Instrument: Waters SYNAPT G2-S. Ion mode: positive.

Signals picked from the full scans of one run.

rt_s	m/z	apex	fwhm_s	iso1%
151	343.186	6.8e2	4	-
152	252.121	7.5e3	4	-
152	179.034	6.6e3	4	-
152	212.128	6.0e3	4	-
152	487.063	5.2e3	4	-
152	123.044	4.6e3	4	-
152	167.034	4.0e3	6	-
152	151.039	3.0e3	4	-
152	227.070	2.6e3	5	-
152	431.097	2.2e3	4	-
152	157.122	2.1e3	3	-
152	413.085	1.7e3	5	-
152	156.065	1.7e3	3	-
152	245.081	1.7e3	4	-
152	166.123	1.6e3	7	-
152	295.058	7.6e2	5	-
152	155.107	7.1e2	7	-
152	229.119	3.9e2	8	-
153	242.138	2.7e3	4	-
153	477.103	2.2e3	4	-
153	385.147	2.1e3	5	-
153	301.071	1.8e3	5	-
153	192.102	1.7e3	8	-
153	201.112	1.2e3	8	-
153	139.112	1.2e3	4	-
153	307.165	1.0e3	8	-
153	134.060	4.8e2	5	-
153	111.043	3.7e2	6	-
153	251.139	3.1e2	7	-
154	337.212	2.3e3	4	-
154	224.128	1.8e3	4	-
154	214.144	1.7e3	4	-
154	240.160	8.5e2	5	-
154	372.237	6.9e2	5	-
156	226.144	7.2e3	4	-
156	174.091	3.7e3	7	-
156	191.070	2.2e3	6	-
156	180.138	1.8e3	5	-
156	248.127	1.5e3	4	-
156	225.111	1.3e3	5	-
156	208.133	9.0e2	5	-
156	120.081	8.0e2	5	-
156	313.161	7.5e2	10	-
156	399.163	5.0e2	9	-
156	167.071	4.7e2	11	-
157	410.180	2.9e3	3	-
157	246.113	1.1e3	5	-
157	218.119	6.7e2	8	-
157	173.083	6.5e2	8	-
157	292.156	5.5e2	7	-
158	260.186	5.1e3	3	-
158	195.112	2.1e3	4	-
158	130.050	1.5e3	4	-
158	261.149	5.8e2	12	-
158	265.144	4.9e2	31	-
158	144.081	4.7e2	12	-
158	139.075	4.1e2	9	-
159	206.081	7.9e3	4	-
159	188.070	5.0e3	4	-
159	160.076	3.2e3	4	-
159	118.065	2.2e3	4	-
159	173.117	2.2e3	3	-
159	146.060	1.9e3	4	-
159	130.065	1.5e3	6	-
159	492.305	1.2e3	4	-
159	207.065	9.9e2	7	-
159	247.134	7.5e2	10	-
159	279.159	4.8e2	41	-
159	250.144	3.6e2	4	-
160	242.139	7.1e3	4	17
160	266.137	4.3e3	4	-
160	244.154	4.0e3	4	-
160	123.117	3.4e3	4	-
160	264.121	3.0e3	6	22
160	532.644	2.5e3	4	-
160	169.122	2.2e3	4	-
160	167.107	1.9e3	7	-
160	235.133	1.7e3	5	-
160	196.134	1.4e3	4	-
160	203.118	7.2e2	7	-
160	194.118	5.0e2	16	-
160	187.112	4.5e2	23	-
161	447.092	4.4e3	5	-
161	469.074	3.7e3	5	-
161	151.112	2.2e3	6	-
161	133.101	2.1e3	6	-
161	287.055	1.8e3	5	-
161	175.148	1.6e3	8	-
161	219.138	1.4e3	11	-
161	204.102	1.3e3	6	-
161	273.167	9.0e2	6	-
161	253.142	4.2e2	10	-
161	279.135	3.4e2	11	-
162	445.077	7.4e3	5	-
162	173.132	3.3e3	5	-
162	153.091	2.5e3	4	-
162	191.143	1.1e3	10	-
162	222.115	4.6e2	7	-
162	143.086	4.6e2	11	-
163	287.146	3.1e3	6	-
163	259.097	1.3e3	4	-
163	353.219	1.1e3	4	-
163	251.139	7.6e2	6	-
163	203.107	7.0e2	9	-
163	262.110	4.8e2	10	-
163	203.143	4.7e2	26	-
163	229.142	4.4e2	15	-
163	161.060	3.3e2	9	-
164	269.137	3.4e3	3	-
164	221.129	2.8e3	8	-
164	225.124	2.1e3	5	-
164	179.118	1.8e3	6	-
164	223.131	9.0e2	9	-
164	291.121	7.2e2	7	-
164	249.186	6.6e2	8	-
164	234.074	3.2e2	6	-
165	186.092	3.0e3	4	-
165	293.138	8.1e2	13	-
165	180.102	7.3e2	5	-
166	346.222	6.4e3	4	18
166	246.044	4.2e3	4	-
166	190.086	1.6e3	4	-
166	169.122	1.6e3	4	-
166	118.065	1.5e3	5	-
166	100.075	8.1e2	4	-
168	501.173	7.4e3	4	22
168	107.049	4.6e3	4	-
168	285.149	3.8e3	4	-
168	463.086	3.3e3	4	-
168	159.081	2.4e3	4	-
168	174.058	2.2e3	6	-
168	287.091	2.1e3	4	-
168	287.055	1.6e3	4	-
168	147.080	1.5e3	5	-
168	463.123	1.4e3	6	-
168	120.995	1.3e3	5	-
168	153.055	1.1e3	4	-
168	173.097	9.3e2	10	-
168	362.170	7.9e2	7	-
168	277.145	6.2e2	16	-
168	369.152	5.1e2	6	-
168	263.165	4.8e2	29	-
168	102.001	4.2e2	6	-
168	117.996	3.9e2	8	-
168	176.071	3.8e2	11	-
168	102.985	3.1e2	6	-
169	175.148	5.0e3	4	-
169	423.162	1.8e3	5	-
169	409.183	7.8e2	7	-
169	245.154	6.3e2	11	-
169	195.101	5.7e2	12	-
169	225.149	3.8e2	5	-
170	285.076	2.4e3	4	-
170	237.149	2.3e3	7	-
170	189.127	2.1e3	4	-
170	255.160	1.7e3	4	-
170	239.128	9.5e2	5	-
170	295.152	8.7e2	7	-
170	210.111	8.0e2	4	-
170	331.174	5.7e2	7	-
170	157.101	4.7e2	16	-
170	201.127	3.6e2	8	-
171	371.168	1.8e3	4	-
171	191.107	1.8e3	4	-
171	163.112	1.2e3	4	-
171	177.128	1.1e3	5	-
171	265.155	9.3e2	5	-
171	267.158	7.6e2	8	-
171	308.159	7.4e2	4	-
171	306.131	6.6e2	7	-
171	309.166	4.7e2	9	-
171	171.149	4.6e2	7	-
171	342.136	4.0e2	14	-
172	268.154	2.8e3	4	-
172	134.097	2.7e3	5	-
172	191.118	2.2e3	4	-
172	151.112	1.5e3	5	-
172	175.112	1.3e3	5	-
172	193.123	1.2e3	5	-
172	348.145	5.0e2	12	-
172	236.092	4.5e2	21	-
172	291.136	4.0e2	8	-
172	219.102	3.3e2	11	-
173	491.118	6.6e3	4	-
173	235.108	4.9e3	4	-
173	349.137	4.5e3	4	14
173	233.129	3.7e3	3	-
173	149.060	2.6e3	5	-
173	331.126	2.4e3	3	-
173	315.086	2.3e3	4	-
173	192.102	1.8e3	5	-
173	197.117	1.4e3	6	-
173	473.103	1.3e3	3	-
173	287.146	1.3e3	4	-
173	249.148	1.1e3	7	-
173	121.065	1.1e3	4	-
173	148.076	4.1e2	5	-
173	175.076	4.1e2	12	-
174	195.174	7.4e3	4	13
174	213.185	6.3e3	5	13
174	427.169	6.2e3	5	15
174	447.091	4.8e3	4	-
174	389.216	4.0e3	4	-
174	107.086	4.0e3	5	-
174	469.074	2.1e3	3	-
174	235.168	2.1e3	5	-
174	135.117	1.8e3	6	-
174	371.206	1.4e3	5	24
174	240.160	1.3e3	4	-
174	525.131	1.3e3	5	-
174	149.132	1.2e3	6	-
174	109.101	1.1e3	7	-
174	214.086	1.0e3	6	-
174	245.137	1.0e3	4	-
174	353.195	1.0e3	6	-
174	442.127	9.9e2	5	-
174	242.138	8.5e2	6	-
174	473.169	7.0e2	5	-
174	443.135	6.9e2	5	-
174	137.133	6.4e2	4	-
174	403.135	6.4e2	9	-
174	251.165	4.5e2	14	-
174	249.112	3.8e2	12	-
174	236.167	3.8e2	13	-
174	237.114	3.8e2	17	-
174	194.082	3.6e2	20	-
175	170.060	5.1e3	3	-
175	387.162	3.7e3	5	19
175	203.128	1.4e3	6	-
175	185.117	1.1e3	5	-
175	157.122	9.7e2	7	-
175	227.127	7.3e2	4	-
175	423.170	5.5e2	11	-
176	487.062	5.5e3	4	-
176	255.065	5.4e3	6	16
176	179.034	3.9e3	4	-
176	123.044	3.6e3	6	-
176	509.139	3.2e3	4	-
176	227.070	1.4e3	6	-
176	431.097	1.0e3	4	-
176	132.080	4.3e2	13	-
177	226.144	4.2e3	5	-
177	423.177	4.5e2	17	-
177	279.171	3.9e2	12	-
177	244.154	3.8e2	16	-
177	180.139	3.8e2	7	-
178	251.140	7.2e2	5	-
178	164.107	4.3e2	13	-
178	320.152	4.1e2	9	-
180	130.065	6.1e3	4	-
180	130.050	5.8e3	5	-
180	172.076	4.2e3	4	-
180	308.152	3.6e3	4	-
180	241.143	2.6e3	5	-
180	151.076	2.4e3	5	-
180	330.135	1.9e3	7	-
180	109.065	1.4e3	7	-
180	248.131	1.3e3	5	-
180	267.139	1.2e3	6	-
180	191.106	1.0e3	6	-
180	401.142	7.8e2	5	-
180	225.123	6.8e2	5	-
180	374.253	6.2e2	6	-
180	330.228	5.1e2	9	-
180	263.127	5.0e2	7	-
180	269.172	4.5e2	9	-
180	223.133	4.4e2	10	-
180	166.086	4.1e2	5	-
180	232.098	3.9e2	7	-
180	297.166	3.2e2	9	-
181	266.139	6.5e3	5	-
181	191.143	2.4e3	5	-
181	167.107	2.2e3	10	-
181	264.121	2.0e3	5	-
181	125.096	1.9e3	5	-
181	149.096	1.7e3	7	-
181	139.112	1.4e3	5	-
181	201.130	1.1e3	3	-
181	181.122	1.0e3	7	-
181	163.112	1.0e3	10	-
181	195.137	6.6e2	12	-
181	297.076	5.3e2	6	-
181	225.109	4.6e2	9	-
181	338.164	3.3e2	13	-
182	447.092	6.7e3	4	25
182	369.152	9.8e2	4	-
182	209.154	9.4e2	8	-
182	385.186	8.2e2	5	-
182	351.016	7.1e2	6	-
183	237.149	2.8e3	4	-
183	219.139	1.8e3	8	-
183	211.170	5.8e2	5	-
184	419.133	7.2e3	4	29
184	123.044	6.8e3	4	-
184	457.088	6.8e3	4	-
184	308.104	4.7e3	4	-
184	107.049	3.3e3	5	-
184	267.102	3.0e3	4	-
184	133.065	2.7e3	4	-
184	479.165	2.6e3	4	-
184	662.156	2.6e3	3	-
184	309.111	2.4e3	4	-
184	365.103	2.0e3	4	-
184	147.044	1.1e3	4	-
184	245.154	8.1e2	4	-
185	411.155	6.4e3	4	-
185	435.113	3.4e3	4	24
185	465.073	3.1e3	4	-
185	246.043	5.3e2	4	-
185	144.081	4.8e2	8	-
186	464.066	2.7e3	4	-
186	149.060	2.2e3	11	-
186	121.065	7.4e2	13	-
186	193.159	5.9e2	7	-
186	203.069	5.2e2	6	-
186	413.213	5.0e2	10	-
186	113.987	4.6e2	5	-
187	181.086	3.1e3	4	-
187	313.162	2.1e3	3	-
187	244.029	1.6e3	6	-
187	471.088	1.2e3	3	-
187	304.059	8.9e2	5	-
187	201.127	6.1e2	7	-
187	250.046	3.9e2	7	-
187	179.070	3.6e2	14	-
188	279.134	4.5e3	4	-
188	150.091	1.6e3	3	-
188	195.113	1.4e3	3	-
188	276.127	1.1e3	4	-
189	204.101	1.9e3	4	-
189	311.142	1.6e3	6	-
189	135.080	9.3e2	9	-
189	346.169	7.7e2	4	-
189	224.128	3.5e2	5	-
190	226.144	6.5e3	4	16
190	339.122	6.0e3	5	25
190	255.101	5.7e3	5	14
190	147.044	5.3e3	5	-
190	859.242	5.0e3	6	50
190	285.112	4.2e3	5	-
190	401.122	3.8e3	7	-
190	347.091	3.6e3	4	23
190	263.055	3.1e3	5	-
190	189.055	2.4e3	5	-
190	165.055	2.3e3	4	-
190	875.208	1.9e3	4	-
190	219.065	1.6e3	5	-
190	337.107	1.6e3	5	-
190	151.112	1.5e3	5	-
190	137.060	1.4e3	5	-
190	105.070	1.3e3	11	-
190	133.101	1.1e3	7	-
190	321.112	9.3e2	3	-
190	193.122	8.7e2	5	-
190	161.060	7.7e2	4	-
190	173.060	6.7e2	6	-
190	253.143	6.6e2	14	-
190	379.221	5.4e2	4	-
190	199.021	5.2e2	12	-
190	1132.112	5.2e2	5	-
190	234.148	5.1e2	5	-
190	1133.450	4.9e2	4	-
191	269.136	9.0e2	6	-
191	1133.119	8.3e2	6	-
191	503.083	7.5e2	4	-
191	517.111	7.0e2	4	-
191	225.149	4.5e2	12	-
192	259.096	2.2e3	4	-
192	211.133	9.0e2	3	-
192	165.127	9.0e2	6	-
192	555.049	7.6e2	11	-
193	156.066	6.9e3	5	-
193	163.112	4.9e3	6	-
193	240.159	4.0e3	5	12
193	121.101	2.9e3	5	-
193	191.143	1.9e3	5	-
193	135.117	1.7e3	5	-
193	280.152	1.1e3	5	-
193	173.133	8.8e2	10	-
193	209.154	8.2e2	6	-
193	1132.449	7.7e2	6	-
194	287.196	4.7e3	5	-
194	309.178	1.9e3	4	-
194	145.102	1.2e3	7	-
194	119.086	9.2e2	6	-
194	147.117	7.2e2	12	-
194	376.222	7.2e2	11	-
194	425.177	6.3e2	7	-
194	220.133	5.8e2	5	-
194	109.065	5.0e2	8	-
194	175.076	4.0e2	9	-
194	411.197	3.2e2	7	-
196	287.055	3.3e3	7	-
196	235.133	3.2e3	7	16
196	217.122	2.7e3	5	-
196	275.125	2.2e3	5	-
196	207.138	1.7e3	5	-
196	189.127	1.7e3	5	-
196	106.065	1.6e3	4	-
196	171.116	7.9e2	6	-
